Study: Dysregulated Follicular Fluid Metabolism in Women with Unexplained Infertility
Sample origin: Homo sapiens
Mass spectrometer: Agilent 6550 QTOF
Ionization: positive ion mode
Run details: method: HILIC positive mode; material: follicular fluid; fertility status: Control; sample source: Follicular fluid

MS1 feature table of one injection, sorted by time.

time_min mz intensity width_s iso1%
17.54 447.2236 2.9e3 667 -
17.54 433.0984 2.7e3 37 -
17.60 924.7850 7.3e3 17 65
17.60 879.7344 6.9e3 17 -
17.60 563.4975 5.8e3 17 -
17.60 535.4664 5.6e3 17 -
17.60 886.7747 4.2e3 14 -
17.60 827.7005 4.1e3 13 -
17.65 881.7483 7.1e3 17 62
17.65 888.7905 6.7e3 18 83
17.65 114.0904 5.7e3 655 -
17.65 565.5150 5.1e3 14 -
17.65 671.5669 5.1e3 18 -
17.65 855.7320 4.4e3 14 -
17.65 801.1380 3.7e3 138 -
17.65 367.3321 3.3e3 52 -
17.71 690.6113 6.7e3 47 42
17.71 928.8205 6.4e3 14 65
17.71 930.8369 5.9e3 15 -
17.71 954.8325 4.8e3 14 -
17.71 917.8183 4.5e3 18 -
17.71 605.5427 4.0e3 18 -
17.71 381.2945 3.0e3 60 -
17.71 161.1332 2.6e3 206 -
17.77 956.8521 4.4e3 15 -
17.77 932.8528 4.1e3 20 -
17.77 958.8679 3.3e3 16 -
17.77 105.0688 2.6e3 198 -
17.84 934.8655 2.0e3 16 -
17.90 200.0931 4.0e3 157 -
17.97 713.0600 2.4e3 178 -
17.97 305.3005 2.0e3 236 -
18.04 179.0556 2.1e3 67 -
18.04 711.0634 2.0e3 178 -
18.12 642.6095 2.3e3 186 -
18.12 337.2091 2.0e3 76 -
18.12 810.5937 1.9e3 34 -
18.12 749.5102 1.9e3 85 -
18.12 782.5629 1.8e3 48 -
18.12 123.0899 1.7e3 29 -
18.18 485.3537 2.0e3 48 -
18.26 251.1153 3.6e3 193 -
18.26 312.3594 1.8e3 106 -
18.26 307.1297 1.8e3 174 -
18.26 280.1881 1.8e3 34 -
18.26 155.0979 1.7e3 17 -
18.32 349.2118 2.0e3 245 -
18.32 489.3565 1.9e3 228 -
18.32 756.6257 1.6e3 39 -
18.41 532.3800 6.5e3 22 -
18.41 200.2351 4.1e3 114 -
18.41 133.0789 1.9e3 43 -
18.47 227.1720 2.6e3 169 -
18.47 145.0303 1.6e3 38 -
18.60 141.1197 1.7e3 42 -
18.60 303.1347 1.6e3 85 -
18.70 327.1995 2.0e3 275 -
18.70 715.0575 1.7e3 153 -
18.70 323.1966 1.7e3 80 -
18.70 746.5545 1.7e3 51 -
18.70 309.2334 1.6e3 55 -
18.83 234.0775 2.6e3 161 -
18.83 340.3900 1.8e3 43 -
18.83 379.1976 1.8e3 131 -
18.83 113.0039 1.6e3 34 -
18.89 637.4628 2.2e3 257 -
18.89 703.5075 1.9e3 224 -
18.89 255.1422 1.6e3 56 -
18.97 366.2008 2.5e3 102 -
18.97 482.2594 1.8e3 119 -
18.97 483.4022 1.7e3 42 -
18.97 155.0978 1.6e3 37 -
18.97 483.3684 1.5e3 42 -
19.11 290.1204 1.5e3 42 -
19.11 764.5661 1.5e3 39 -
19.17 776.5657 2.1e3 267 -
19.17 180.1109 1.8e3 98 -
19.17 495.2622 1.6e3 127 -
19.17 380.2157 1.5e3 34 -
19.26 621.3888 1.8e3 30 -
19.26 219.0844 1.7e3 34 -
19.32 111.0097 1.7e3 22 -
19.32 616.4596 1.7e3 102 -
19.32 273.0881 1.5e3 51 -
19.39 447.1284 1.8e3 170 -
19.39 445.2837 1.6e3 68 -
19.39 132.1007 1.6e3 28 -
19.39 431.1915 1.5e3 51 -
19.53 264.0868 1.5e3 22 -
19.59 652.6480 1.7e3 119 -
19.59 901.7950 1.7e3 51 -
19.59 143.0977 1.7e3 89 -
19.59 732.5397 1.6e3 94 -
19.59 483.4023 1.6e3 30 -
19.67 136.1104 2.4e3 261 -
19.67 736.5351 2.1e3 211 -
19.73 230.1038 6.8e3 198 -
19.73 601.5157 1.5e3 43 -
19.73 180.0790 1.4e3 29 -
19.82 123.0908 2.1e3 144 -
19.82 122.0709 2.1e3 165 -
19.82 840.5603 1.5e3 26 -
19.88 340.3489 1.5e3 74 -
19.95 272.1824 1.9e3 107 -
19.95 703.5656 1.5e3 51 -
20.01 280.1825 1.8e3 42 -
20.01 728.5892 1.6e3 72 -
20.01 321.3122 1.6e3 27 -
20.10 505.3859 1.4e3 25 -
20.16 571.4528 1.9e3 220 -
20.16 303.3050 1.5e3 25 -
20.16 360.3157 1.4e3 40 -
20.24 119.0590 2.2e3 166 -
20.24 652.4053 2.0e3 198 -
20.24 248.0708 1.8e3 57 -
20.24 226.2143 1.7e3 126 -
20.24 316.2812 1.6e3 47 -
20.30 659.4790 2.3e3 228 -
20.30 746.5529 1.6e3 44 -
20.39 133.0745 2.7e3 145 -
20.39 219.1018 2.0e3 186 -
20.39 312.3596 1.8e3 68 -
20.45 787.6604 2.1e3 122 -
20.45 244.1117 2.1e3 98 -
20.45 288.2870 2.0e3 236 -
20.45 434.7769 1.9e3 34 -
20.45 317.2119 1.9e3 203 -
20.53 179.0559 2.2e3 107 -
20.53 340.3905 1.7e3 71 -
20.59 625.6202 1.8e3 211 -
20.59 795.7179 1.8e3 107 -
20.67 110.0594 2.4e3 174 -
20.67 216.1320 2.0e3 178 -
20.67 753.5126 2.0e3 212 -
20.67 509.4990 1.8e3 115 -
20.73 293.1148 1.9e3 183 -
20.73 539.2824 1.7e3 59 -
20.73 358.1413 1.6e3 63 -
20.81 349.1583 1.9e3 175 -
20.81 155.0983 1.8e3 85 -
20.81 466.2639 1.8e3 38 -
20.81 255.1419 1.7e3 59 -
20.81 161.1091 1.7e3 41 -
20.81 180.0794 1.7e3 24 -
20.81 797.7336 1.6e3 73 -
20.81 400.3022 1.6e3 50 -
20.81 115.1226 1.5e3 71 -
20.81 339.2860 1.5e3 50 -
20.87 113.0041 1.8e3 29 -
20.87 573.4626 1.8e3 165 -
20.87 505.3862 1.6e3 21 -
21.01 607.2595 2.7e3 17 -
21.01 101.0703 1.9e3 123 -
21.01 545.4552 1.8e3 37 -
21.01 336.3212 1.8e3 132 -
21.01 601.5162 1.6e3 41 -
21.08 859.2532 4.4e3 42 -
21.08 132.1009 1.7e3 64 -
21.08 460.2627 1.6e3 30 -
21.14 688.5149 2.5e3 190 -
21.14 352.3177 1.9e3 224 -
21.23 597.5907 2.1e3 233 -
21.23 615.4788 2.0e3 287 -
21.23 901.7948 1.6e3 34 -
21.29 380.3341 2.7e3 20 -
21.29 407.2273 2.6e3 43 -
21.29 408.3642 2.3e3 33 -
21.29 445.2846 2.1e3 58 -
21.29 157.1142 1.9e3 132 -
21.29 852.7885 1.8e3 67 -
21.29 184.1421 1.8e3 43 -
21.29 248.0702 1.5e3 30 -
21.36 234.2045 1.9e3 262 -
21.36 104.9989 1.9e3 62 -
21.36 629.5484 1.8e3 58 -
21.36 264.0865 1.7e3 34 -
21.42 780.6990 2.1e3 63 -
21.42 260.0942 2.0e3 262 -
21.42 349.0801 1.8e3 25 -
21.42 217.1008 1.8e3 21 -
21.42 809.7325 1.8e3 50 -
21.51 539.2840 2.0e3 25 -
21.51 903.8109 1.8e3 30 -
21.51 475.2670 1.8e3 212 -
21.51 284.2055 1.7e3 20 -
21.57 371.1599 3.0e3 46 -
21.57 387.1332 2.8e3 43 -
21.57 119.0587 1.9e3 54 -
21.64 373.1186 3.2e3 43 -
21.64 357.1455 3.2e3 41 -
21.64 366.2012 2.2e3 67 -
21.64 523.4672 1.7e3 75 -
21.70 475.2912 5.1e3 17 -
21.70 169.1428 2.4e3 54 -
21.70 342.3055 1.9e3 41 -
21.70 244.1156 1.7e3 50 -
21.79 340.3482 1.9e3 95 -
21.84 606.4706 4.8e3 31 -
21.84 385.1775 2.6e3 37 -
21.84 592.4549 2.5e3 20 -
